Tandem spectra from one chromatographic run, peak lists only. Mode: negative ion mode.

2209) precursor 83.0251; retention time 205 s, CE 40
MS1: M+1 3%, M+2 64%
strong (>30%): 83.025
medium (5-30%): 54.596 75.553

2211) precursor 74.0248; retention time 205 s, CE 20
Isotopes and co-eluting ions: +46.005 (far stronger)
strong (>30%): 74.025

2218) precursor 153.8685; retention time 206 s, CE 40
strong (>30%): 153.869
weak (<5%): 118.900 88.001

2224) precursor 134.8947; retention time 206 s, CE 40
strong (>30%): 134.895
weak (<5%): 99.926 66.010

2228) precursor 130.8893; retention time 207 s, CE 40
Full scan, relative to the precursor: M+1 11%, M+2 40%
strong (>30%): 130.889
weak (<5%): 85.030

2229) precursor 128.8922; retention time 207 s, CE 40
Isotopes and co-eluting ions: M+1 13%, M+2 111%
strong (>30%): 128.892
weak (<5%): 129.039 128.867 128.932 128.860

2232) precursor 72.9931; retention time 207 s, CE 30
strong (>30%): 72.993
medium (5-30%): 58.756

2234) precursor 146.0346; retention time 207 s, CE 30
strong (>30%): 87.236 119.977 95.170 133.664 66.821 141.139 100.549

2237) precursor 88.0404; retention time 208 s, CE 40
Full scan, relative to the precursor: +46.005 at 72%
strong (>30%): 88.040
medium (5-30%): 62.060

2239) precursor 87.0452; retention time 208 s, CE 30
strong (>30%): 87.045 59.510 75.159

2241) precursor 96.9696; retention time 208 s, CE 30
strong (>30%): 78.959 96.970
weak (<5%): 61.889

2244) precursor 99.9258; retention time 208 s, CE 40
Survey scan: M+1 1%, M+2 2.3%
strong (>30%): 99.926
weak (<5%): 96.017 83.931

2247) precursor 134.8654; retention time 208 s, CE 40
strong (>30%): 134.865
medium (5-30%): 99.926
weak (<5%): 66.010 92.025 108.031 93.021

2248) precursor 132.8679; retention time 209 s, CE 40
strong (>30%): 132.868
weak (<5%): 115.004 71.014

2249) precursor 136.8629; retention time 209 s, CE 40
strong (>30%): 136.863
medium (5-30%): 99.926
weak (<5%): 93.035

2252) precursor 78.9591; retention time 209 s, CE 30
strong (>30%): 78.959
weak (<5%): 55.272

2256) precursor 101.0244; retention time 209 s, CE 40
strong (>30%): 55.019 101.025

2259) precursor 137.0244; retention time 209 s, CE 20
strong (>30%): 137.025 93.035

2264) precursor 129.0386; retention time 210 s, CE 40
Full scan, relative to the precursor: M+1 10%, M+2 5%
strong (>30%): 129.039
weak (<5%): 83.033 85.030

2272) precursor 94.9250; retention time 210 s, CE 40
strong (>30%): 94.925
weak (<5%): 76.970

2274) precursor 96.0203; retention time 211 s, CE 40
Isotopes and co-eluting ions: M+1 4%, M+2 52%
strong (>30%): 96.020
medium (5-30%): 78.959
weak (<5%): 81.094

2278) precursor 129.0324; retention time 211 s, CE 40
strong (>30%): 83.033 85.049

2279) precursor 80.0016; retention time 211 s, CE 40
strong (>30%): 80.002
weak (<5%): 71.146 53.225

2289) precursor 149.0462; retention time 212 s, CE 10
strong (>30%): 149.047
medium (5-30%): 89.025 59.014
weak (<5%): 113.867 69.055

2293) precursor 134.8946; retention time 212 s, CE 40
strong (>30%): 134.895
weak (<5%): 99.926 92.025 66.010 108.031 93.021

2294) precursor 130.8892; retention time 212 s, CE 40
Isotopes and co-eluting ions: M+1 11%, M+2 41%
strong (>30%): 130.889
medium (5-30%): 87.045
weak (<5%): 113.025 69.035 71.014

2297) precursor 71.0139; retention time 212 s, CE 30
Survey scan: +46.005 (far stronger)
strong (>30%): 71.014
medium (5-30%): 58.053

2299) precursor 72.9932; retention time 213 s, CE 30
strong (>30%): 73.030
medium (5-30%): 72.993
weak (<5%): 72.943

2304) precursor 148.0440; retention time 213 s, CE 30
strong (>30%): 91.082 92.042

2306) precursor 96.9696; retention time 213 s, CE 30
strong (>30%): 78.959 96.970

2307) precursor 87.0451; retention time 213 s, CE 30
strong (>30%): 87.009 87.045

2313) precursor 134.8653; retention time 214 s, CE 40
strong (>30%): 134.866
medium (5-30%): 99.926 92.025
weak (<5%): 66.010 108.031 93.021

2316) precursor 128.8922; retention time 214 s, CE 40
strong (>30%): 128.892
weak (<5%): 85.030 85.049

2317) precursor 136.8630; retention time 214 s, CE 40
strong (>30%): 136.863
medium (5-30%): 99.926
weak (<5%): 93.035

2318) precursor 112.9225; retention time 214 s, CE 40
strong (>30%): 68.996
medium (5-30%): 112.923
weak (<5%): 85.030

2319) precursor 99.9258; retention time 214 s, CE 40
strong (>30%): 99.926
weak (<5%): 72.045

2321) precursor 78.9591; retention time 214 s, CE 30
strong (>30%): 78.959
weak (<5%): 63.962 76.005

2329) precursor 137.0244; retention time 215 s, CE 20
strong (>30%): 137.025 93.035

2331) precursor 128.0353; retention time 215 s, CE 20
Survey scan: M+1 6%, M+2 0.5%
strong (>30%): 128.035
weak (<5%): 84.045

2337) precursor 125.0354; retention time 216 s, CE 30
strong (>30%): 125.036 97.030 82.029

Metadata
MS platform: Thermo Orbitrap Exploris 120
Run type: pooled QC
This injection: chromatography: HILIC; Atlantis Premier BEH Z-HILIC Column (2.1 × 100 mm, 1.7 μm); material: Tumor cells
Project: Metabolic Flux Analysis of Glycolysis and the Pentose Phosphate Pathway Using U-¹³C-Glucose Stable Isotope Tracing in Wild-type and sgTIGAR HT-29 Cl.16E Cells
